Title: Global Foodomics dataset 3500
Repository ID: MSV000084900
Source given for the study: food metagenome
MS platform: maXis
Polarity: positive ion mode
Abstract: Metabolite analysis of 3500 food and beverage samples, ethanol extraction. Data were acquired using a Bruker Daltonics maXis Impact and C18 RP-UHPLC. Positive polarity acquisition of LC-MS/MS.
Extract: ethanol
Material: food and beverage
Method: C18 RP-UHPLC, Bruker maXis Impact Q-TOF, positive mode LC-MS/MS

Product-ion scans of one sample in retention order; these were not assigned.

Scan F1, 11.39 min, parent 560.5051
515.317 [3] 560.504 [100]

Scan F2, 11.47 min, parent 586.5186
586.428 [4] 586.519 [100]

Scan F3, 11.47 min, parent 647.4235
186.123 [4] 351.226 [3] 409.262 [6] 438.287 [3] 447.290 [4]
510.329 [3] 563.380 [4] 586.518 [10] 587.528 [3] 621.424 [5]
632.096 [4] 632.417 [5] 632.765 [3] 647.424 [100]

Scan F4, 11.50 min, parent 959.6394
99.080 [1] 533.334 [2] 649.417 [2] 707.461 [1] 873.078 [2]
939.632 [2] 957.155 [2] 957.661 [2] 959.642 [100]

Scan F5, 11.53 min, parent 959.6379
591.370 [3] 707.486 [2] 957.173 [2] 959.640 [100]

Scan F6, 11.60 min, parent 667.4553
495.330 [3] 651.777 [3] 664.492 [4] 667.453 [100]

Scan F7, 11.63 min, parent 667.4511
157.119 [2] 409.270 [2] 621.421 [2] 651.436 [5] 667.452 [100]

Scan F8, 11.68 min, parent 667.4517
135.001 [1] 244.166 [1] 409.267 [1] 417.246 [1] 447.296 [1]
467.306 [1] 591.371 [1] 621.417 [1] 651.436 [3] 651.766 [3]
652.110 [1] 652.442 [1] 665.441 [1] 667.452 [100]

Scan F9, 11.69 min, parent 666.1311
365.228 [20] 380.243 [20] 389.252 [24] 417.250 [22] 438.286 [26]
475.284 [39] 496.329 [29] 505.335 [28] 651.431 [100] 651.770 [67]
652.103 [54] 652.763 [22] 663.469 [31] 664.430 [22]

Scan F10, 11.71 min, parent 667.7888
117.090 [1] 389.256 [1] 409.268 [2] 438.286 [1] 475.273 [1]
496.337 [1] 505.334 [1] 533.331 [1] 621.419 [1] 646.427 [1]
651.442 [2] 651.773 [3] 652.107 [1] 667.790 [100]

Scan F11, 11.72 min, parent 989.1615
707.449 [3] 987.195 [3] 989.168 [100]

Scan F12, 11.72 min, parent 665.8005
135.004 [38] 322.205 [37] 390.249 [37] 417.238 [41] 447.301 [42]
467.308 [48] 563.374 [60] 621.414 [40] 651.433 [100] 651.777 [70]
652.103 [77] 652.435 [52] 662.548 [57]

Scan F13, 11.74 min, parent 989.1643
175.130 [4] 989.162 [100]

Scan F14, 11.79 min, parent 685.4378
685.438 [100]

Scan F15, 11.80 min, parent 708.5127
439.201 [10] 495.269 [65] 496.273 [19] 497.274 [5] 551.328 [87]
552.334 [34] 553.336 [7] 607.393 [92] 608.397 [44] 609.398 [10]
663.455 [100] 664.456 [43] 665.461 [10] 708.514 [11]

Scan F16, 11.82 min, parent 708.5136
439.204 [10] 495.268 [64] 496.271 [20] 497.276 [5] 551.331 [91]
552.333 [34] 553.343 [5] 607.393 [100] 608.397 [42] 609.399 [10]
663.455 [100] 664.458 [46] 665.463 [7] 708.512 [9]

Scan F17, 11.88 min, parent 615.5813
612.404 [2] 615.583 [100]

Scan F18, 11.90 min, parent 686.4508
467.312 [1] 481.307 [2] 539.335 [2] 568.885 [2] 670.777 [2]
671.115 [3] 671.464 [3] 671.787 [2] 683.441 [2] 684.392 [2]
684.432 [2] 686.451 [100]

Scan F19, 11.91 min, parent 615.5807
612.408 [4] 615.582 [100]

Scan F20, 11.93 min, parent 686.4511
200.120 [1] 417.241 [1] 452.284 [2] 525.354 [1] 533.330 [2]
670.784 [4] 671.120 [4] 671.447 [3] 671.790 [2] 683.437 [4]
684.449 [2] 686.451 [100]

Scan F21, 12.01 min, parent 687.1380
90.976 [1] 409.272 [1] 438.293 [1] 467.311 [2] 467.811 [1]
615.496 [3] 616.500 [3] 617.498 [1] 670.790 [2] 671.126 [2]
679.468 [2] 684.450 [1] 685.435 [17] 687.137 [100]

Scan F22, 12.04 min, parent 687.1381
389.251 [1] 438.286 [1] 438.798 [1] 467.311 [2] 496.351 [1]
554.379 [1] 615.500 [1] 670.790 [1] 671.120 [1] 671.459 [1]
679.471 [1] 685.436 [12] 687.138 [100]

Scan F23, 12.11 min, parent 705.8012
539.343 [3] 588.533 [6] 686.804 [3] 687.140 [8] 687.464 [4]
690.471 [5] 705.800 [100]

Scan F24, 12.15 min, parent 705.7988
481.807 [2] 641.519 [6] 687.121 [2] 690.130 [7] 690.465 [6]
690.794 [4] 705.800 [100]

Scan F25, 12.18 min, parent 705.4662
452.289 [4] 452.789 [3] 510.325 [3] 641.503 [4] 686.790 [2]
690.136 [2] 690.471 [8] 690.805 [6] 705.465 [100]

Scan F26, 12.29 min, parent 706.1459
705.464 [20] 705.799 [35] 705.969 [2] 706.149 [83] 706.293 [2]
706.367 [3] 706.483 [100]

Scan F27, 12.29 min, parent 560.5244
559.383 [7] 559.520 [52] 560.381 [4] 560.453 [5] 560.523 [100]

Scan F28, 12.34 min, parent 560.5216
126.037 [4] 135.002 [2] 174.998 [2] 324.274 [3] 515.317 [3]
560.523 [100]

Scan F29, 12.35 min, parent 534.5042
126.039 [4] 279.290 [5] 282.280 [8] 532.389 [5] 532.539 [8]
534.509 [100]

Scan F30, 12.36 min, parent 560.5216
126.040 [2] 278.284 [2] 324.276 [2] 557.387 [2] 560.524 [100]

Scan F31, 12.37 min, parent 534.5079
126.035 [5] 135.001 [5] 270.317 [5] 532.389 [4] 532.550 [6]
534.507 [100]

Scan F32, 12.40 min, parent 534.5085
324.272 [3] 532.397 [3] 532.551 [5] 534.508 [100]

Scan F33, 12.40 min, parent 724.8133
685.438 [15] 686.439 [10] 704.975 [6] 706.486 [17] 706.818 [11]
707.165 [6] 709.809 [9] 724.812 [100]

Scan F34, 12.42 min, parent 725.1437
685.442 [12] 686.452 [6] 706.145 [8] 706.483 [9] 706.820 [8]
709.477 [6] 710.147 [5] 721.471 [4] 725.149 [100]

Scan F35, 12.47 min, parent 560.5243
126.035 [1] 135.009 [1] 304.299 [1] 324.275 [2] 350.284 [3]
515.323 [1] 560.524 [100]

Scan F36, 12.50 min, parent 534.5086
126.035 [2] 278.286 [3] 282.279 [2] 324.269 [4] 531.394 [1]
532.553 [2] 534.508 [100]

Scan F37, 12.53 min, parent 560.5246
126.034 [1] 279.286 [1] 294.317 [1] 304.299 [2] 324.271 [2]
350.287 [2] 515.323 [1] 560.523 [100]

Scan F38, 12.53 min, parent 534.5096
126.037 [3] 127.037 [1] 278.284 [3] 312.273 [1] 324.271 [4]
325.275 [2] 532.541 [1] 534.509 [100]

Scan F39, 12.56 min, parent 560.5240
126.037 [2] 268.299 [1] 278.281 [1] 294.320 [1] 304.299 [1]
324.273 [2] 350.291 [2] 351.291 [1] 515.317 [1] 560.524 [100]

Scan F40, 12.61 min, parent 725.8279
685.438 [7] 686.444 [7] 709.809 [5] 725.833 [100]

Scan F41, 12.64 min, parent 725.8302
438.283 [3] 685.445 [5] 686.424 [3] 725.831 [100]

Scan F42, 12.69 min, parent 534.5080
102.038 [1] 126.037 [3] 240.270 [1] 268.301 [1] 278.286 [2]
279.284 [1] 282.276 [1] 304.298 [1] 310.257 [1] 324.270 [5]
325.275 [1] 500.530 [1] 532.392 [1] 534.507 [100]

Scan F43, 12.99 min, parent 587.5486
586.539 [11] 587.448 [3] 587.547 [100]

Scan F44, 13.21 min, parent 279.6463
86.096 [33] 102.963 [17] 124.999 [59] 136.929 [17] 154.939 [24]
172.951 [17] 174.900 [17] 180.955 [25] 181.034 [17] 184.073 [100]
198.969 [35] 208.884 [29] 216.976 [18] 240.100 [51]
